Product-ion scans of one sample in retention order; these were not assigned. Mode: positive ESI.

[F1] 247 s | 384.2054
[205.131,100]
[183.150,30]
[178.121,18]
[156.137,11]
[206.134,5]

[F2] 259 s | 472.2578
[472.256,100]
[469.248,13]
[470.258,8]
[133.087,7]
[469.751,5]
[277.089,4]

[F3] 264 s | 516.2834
[516.284,100]
[513.281,15]
[513.785,7]
[144.077,4]

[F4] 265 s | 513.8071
[133.087,100]
[144.078,38]
[102.069,35]

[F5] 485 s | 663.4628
[663.465,100]
[622.028,25]

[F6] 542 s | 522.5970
[522.597,100]
[270.317,2]

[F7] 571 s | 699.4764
[699.476,100]
[575.501,42]
[577.522,16]
[576.507,10]
[263.238,8]
[95.086,6]
[148.995,5]
[313.271,5]
[578.515,5]
[265.258,4]
[239.235,4]
[337.277,4]

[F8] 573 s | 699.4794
[699.476,100]
[575.502,47]
[576.506,19]
[577.520,18]
[313.273,9]
[183.041,7]
[551.507,6]
[578.526,5]
[599.501,5]
[573.484,5]
[149.132,4]
[239.234,4]

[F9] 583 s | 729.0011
[728.996,100]
[603.533,18]
[601.517,12]
[599.503,12]
[604.531,11]
[148.998,11]
[600.505,10]
[726.509,9]
[727.500,6]
[725.507,6]
[578.528,5]
[109.101,5]
[605.542,4]

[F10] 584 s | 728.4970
[728.497,100]
[603.533,18]
[148.996,11]
[599.497,10]
[604.547,9]
[725.506,6]
[726.516,5]
[601.515,5]
[600.503,4]
[183.042,3]
[605.534,3]
[337.107,3]
[578.516,3]
[577.515,2]
[505.339,2]
[341.306,2]

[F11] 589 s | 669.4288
[669.430,100]
[667.403,15]
[646.423,9]
[575.504,9]
[573.487,6]
[646.925,6]

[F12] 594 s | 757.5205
[757.521,100]
[184.072,22]
[755.453,7]
[629.543,7]
[575.505,6]
[631.569,5]
[117.092,2]

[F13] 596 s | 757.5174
[757.519,100]
[184.073,15]
[575.504,5]
[629.550,4]
[631.572,4]
[755.446,3]
[621.410,2]
[505.339,2]
[632.577,2]
[576.515,2]
[183.043,2]

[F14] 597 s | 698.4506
[698.449,100]
[575.502,40]
[577.515,17]
[573.485,12]
[576.506,12]
[148.997,11]
[599.503,8]
[95.087,7]
[183.041,7]
[597.491,6]
[601.525,6]
[551.502,6]
[552.498,5]
[600.506,5]
[676.447,5]
[675.440,5]
[574.488,4]
[263.235,4]
[337.276,3]

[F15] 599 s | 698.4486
[698.451,100]
[575.504,32]
[577.516,13]
[576.504,11]
[148.998,10]
[675.451,8]
[573.489,7]
[675.958,6]
[599.501,5]
[95.087,4]
[313.268,4]
[551.504,4]
[597.487,3]
[337.274,3]
[239.239,3]
[384.322,3]
[601.528,3]
[183.038,2]
[151.149,2]
[574.483,2]
[696.455,2]

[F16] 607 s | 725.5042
[148.997,100]
[599.502,70]
[603.529,52]
[723.498,49]
[725.508,47]
[600.506,30]
[597.483,26]
[575.505,22]
[601.517,17]
[598.483,15]
[577.521,15]
[704.964,15]
[167.009,12]
[109.104,11]
[337.276,11]
[604.535,10]
[576.512,9]
[704.474,9]
[578.514,8]
[341.299,7]
[263.235,7]
[87.045,7]
[602.513,7]
[551.504,7]
[239.237,6]
[443.251,6]
[707.451,6]
[596.488,6]

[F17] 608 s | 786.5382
[786.540,100]
[184.072,17]
[186.123,4]
[664.625,3]
[599.507,3]
[603.543,2]
[604.540,2]
[447.308,2]
[157.102,2]
[645.575,1]
[662.597,1]
[679.454,1]

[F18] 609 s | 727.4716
[727.472,100]
[599.503,29]
[603.535,28]
[148.998,24]
[725.508,13]
[600.506,10]
[604.532,8]
[704.469,8]
[601.518,7]
[263.239,6]
[577.522,6]
[337.272,5]
[183.041,5]
[704.968,5]
[598.485,5]
[724.490,4]
[341.306,4]
[602.517,4]
[167.005,3]
[578.527,3]
[109.100,3]
[200.121,3]
[121.102,2]
[461.270,2]
[155.005,2]
[137.130,2]
[149.136,2]

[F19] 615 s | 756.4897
[756.491,100]
[631.566,16]
[184.073,14]
[632.576,9]
[629.552,9]
[417.241,5]

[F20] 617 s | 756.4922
[756.490,100]
[629.549,8]
[184.072,6]
[733.991,5]
[631.568,4]
[733.494,4]
[629.512,3]
[734.491,3]
[630.555,3]
[575.499,3]
[475.294,2]
[632.580,2]
[263.239,2]
[87.045,2]
[95.085,2]
[753.545,2]

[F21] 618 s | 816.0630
[816.062,100]
[814.545,9]
[337.104,6]
[184.073,4]
[631.561,3]
[621.418,3]
[687.628,2]
[563.369,2]
[157.101,2]
[814.492,2]

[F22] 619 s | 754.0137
[148.998,100]
[751.519,60]
[626.521,38]
[625.519,34]
[603.532,30]
[629.546,27]
[631.564,22]
[627.522,21]
[467.255,18]
[649.414,17]
[630.558,16]
[184.072,15]
[733.994,14]
[629.514,14]
[185.077,12]

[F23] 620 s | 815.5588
[815.560,100]
[148.995,2]
[447.293,2]
[631.566,1]
[812.612,1]
[184.065,1]
[795.551,1]
[337.103,1]
[117.091,1]
[389.254,1]
[679.459,1]
[621.413,1]
[563.366,1]

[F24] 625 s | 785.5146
[785.511,100]
[184.073,13]
[603.529,6]
[284.815,5]
[599.499,4]
[664.615,4]
[657.582,4]
[601.514,4]
[185.080,3]

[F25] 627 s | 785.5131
[785.513,100]
[184.072,8]
[762.509,4]
[200.121,4]
[603.528,3]
[599.496,3]
[763.016,3]
[664.627,2]
[87.043,2]
[649.414,2]

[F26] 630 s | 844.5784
[844.581,100]
[524.219,3]
[447.287,3]
[744.458,3]

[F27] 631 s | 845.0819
[845.082,100]
[843.573,8]
[563.380,3]
[184.075,2]
[447.295,2]
[313.203,2]
[389.242,2]
[175.137,2]
[157.118,1]

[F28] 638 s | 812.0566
[87.045,100]
[792.030,77]
[591.369,73]
[417.247,65]
[533.326,64]
[791.521,64]
[534.340,59]
[475.292,59]

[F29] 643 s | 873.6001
[873.603,100]
[447.297,4]

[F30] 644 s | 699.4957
[575.503,100]
[573.489,39]
[577.515,33]
[576.502,22]
[574.491,21]
[183.044,17]
[148.997,17]
[699.494,14]
[313.279,14]
[551.497,12]
[599.500,12]
[337.270,10]
[239.234,9]
[443.250,9]
[95.085,8]
[578.513,8]
[263.237,7]
[203.053,7]
[137.132,6]
[123.118,5]

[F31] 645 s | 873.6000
[873.600,100]
[563.385,3]
[795.548,2]
[175.133,2]
[621.402,2]
[117.092,2]
[737.510,2]

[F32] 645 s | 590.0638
[590.063,100]
[587.542,7]
[588.550,5]

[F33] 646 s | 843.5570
[843.553,100]
[707.455,4]
[649.406,2]
[823.549,2]
[533.330,2]
[203.126,2]
[229.142,2]
[475.276,2]
[821.069,2]
[577.515,2]

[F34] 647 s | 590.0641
[590.065,100]
[587.550,17]
[310.311,7]

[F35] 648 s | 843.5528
[843.556,100]
[591.371,3]
[475.290,3]
[417.246,3]
[649.423,3]
[820.549,3]
[841.074,2]
[533.333,2]
[200.123,2]
[707.464,2]
[821.052,1]

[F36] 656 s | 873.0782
[873.077,100]
[475.285,4]
[649.413,3]
[417.241,3]
[765.501,3]
[707.456,2]
[823.540,2]
[591.376,2]
[850.079,2]
[849.578,2]
[870.609,2]
[533.326,2]
[200.122,2]
[870.098,2]
[87.045,2]
[115.075,2]

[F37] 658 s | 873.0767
[873.076,100]
[649.414,3]
[200.123,3]
[475.283,2]
[533.328,2]
[870.578,2]
[87.045,2]
[417.243,2]
[591.378,2]
[229.140,1]
[850.569,1]

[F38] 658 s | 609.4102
[609.412,100]
[607.528,6]
[505.343,4]
[280.265,4]

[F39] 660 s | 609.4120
[609.411,100]
[310.315,6]

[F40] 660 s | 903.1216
[903.120,100]
[901.594,5]
[186.126,3]
[853.592,3]
[563.375,3]
[389.235,2]
[679.463,2]
[175.132,2]

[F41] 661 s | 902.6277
[902.624,100]
[447.287,4]
[117.093,3]
[186.123,3]

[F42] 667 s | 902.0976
[902.097,100]
[533.328,4]
[765.500,3]
[475.289,3]
[899.629,3]
[649.416,3]
[591.374,2]
[881.577,2]
[200.123,2]
[707.454,2]
[899.123,2]
[823.532,2]

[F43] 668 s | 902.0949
[902.097,100]
[591.365,3]
[475.289,2]
[823.534,2]
[765.492,2]
[203.124,2]
[649.408,2]
[707.475,2]
[899.618,2]
[417.239,2]
[200.118,2]
[476.291,2]
[899.119,2]
[708.458,2]
[87.045,1]
[157.125,1]

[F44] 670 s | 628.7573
[628.758,100]
[625.383,6]
[585.539,6]

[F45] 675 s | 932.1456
[932.143,100]
[930.615,44]
[157.104,3]
[679.470,3]
[447.296,3]
[563.372,2]
[796.545,2]

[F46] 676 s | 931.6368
[931.636,100]
[87.044,3]
[117.092,2]
[649.402,2]
[597.485,2]
[854.583,2]

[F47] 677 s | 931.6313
[931.632,100]
[591.368,4]
[533.331,4]
[417.245,2]
[823.541,2]
[177.118,2]
[928.132,2]
[907.614,2]
[929.144,2]
[649.414,2]
[157.124,2]
[447.292,2]
[505.338,2]

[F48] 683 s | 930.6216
[930.622,100]
[591.369,4]

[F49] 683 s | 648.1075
[648.108,100]
[337.097,7]
[438.286,6]

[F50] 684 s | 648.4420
[648.442,100]
[337.105,5]
[621.417,3]

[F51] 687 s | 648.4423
[648.441,100]
[563.376,2]
[389.250,2]
[337.104,2]
[496.327,2]
[409.258,1]
[621.409,1]

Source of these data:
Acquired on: maXis
Study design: Global FoodOmics survey of grain, nut, seed and legume foods, each extracted with ethanol and profiled by untargeted LC-MS/MS. The runs compare food types; no intervention is applied.
Method: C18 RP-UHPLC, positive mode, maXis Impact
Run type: blank
Dataset: GFOP - Food - Plate11 grain nut
